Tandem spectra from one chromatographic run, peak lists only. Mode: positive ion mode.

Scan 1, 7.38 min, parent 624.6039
59.0634 24
264.2688 7
282.2788 1
530.5286 1
548.5390 13
566.5551 2
605.5508 46
624.6049 100

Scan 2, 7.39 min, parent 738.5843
293.2276 3
311.2373 5
313.2744 56
385.2755 12
613.5731 10
623.5010 9
641.5153 13
658.5405 58
695.5048 3
738.5869 100

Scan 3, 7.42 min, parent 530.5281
195.0360 100
217.0184 73
264.2688 43
530.5305 27

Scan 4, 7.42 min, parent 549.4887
195.0343 4
252.2694 3
264.2693 32
265.2726 29
282.2805 3
283.2831 4
519.5355 3
530.5324 4
531.5342 9
549.4942 100

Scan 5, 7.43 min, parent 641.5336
311.2378 10
311.2567 23
313.2744 48
325.2760 9
337.2739 11
339.2888 11
549.4872 100
584.5210 14
587.5052 23
622.5450 12

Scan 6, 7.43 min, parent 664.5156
311.2379 10
311.2541 15
313.2763 34
325.2739 8
339.2895 10
549.4871 57
584.5278 11
587.5037 17
622.5406 8
641.5151 100

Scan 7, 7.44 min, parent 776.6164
184.0731 25
185.0761 1
385.2737 6
392.2934 3
605.5482 11
635.5425 2
733.5155 2
746.5751 6
761.5917 53
776.6149 100

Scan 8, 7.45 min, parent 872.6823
184.0732 24
687.6284 3
814.6344 100
872.6817 15

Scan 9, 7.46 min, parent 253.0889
59.0636 39
116.9685 33
134.9783 2
152.9888 2
195.0365 100
237.0844 5
253.0891 8

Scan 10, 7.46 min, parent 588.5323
195.0363 40
253.0882 7
265.2535 2
338.2303 2
339.2900 70
588.5333 100

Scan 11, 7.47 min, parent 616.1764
339.2904 10
557.1656 4
588.5344 34
589.4821 100
589.5352 17
616.1767 32

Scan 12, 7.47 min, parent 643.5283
380.2881 9
557.1642 10
588.5355 31
589.4797 93
589.5340 14
615.4946 11
616.1796 75
625.5272 61
625.6030 43
643.5292 100

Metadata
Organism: Rattus norvegicus
Study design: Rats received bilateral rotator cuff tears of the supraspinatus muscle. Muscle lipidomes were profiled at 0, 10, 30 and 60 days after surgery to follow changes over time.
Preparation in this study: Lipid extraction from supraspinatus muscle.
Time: 30 days after surgery
Health: rotator cuff tear
Material: supraspinatus muscle
Setting: left shoulder
Study: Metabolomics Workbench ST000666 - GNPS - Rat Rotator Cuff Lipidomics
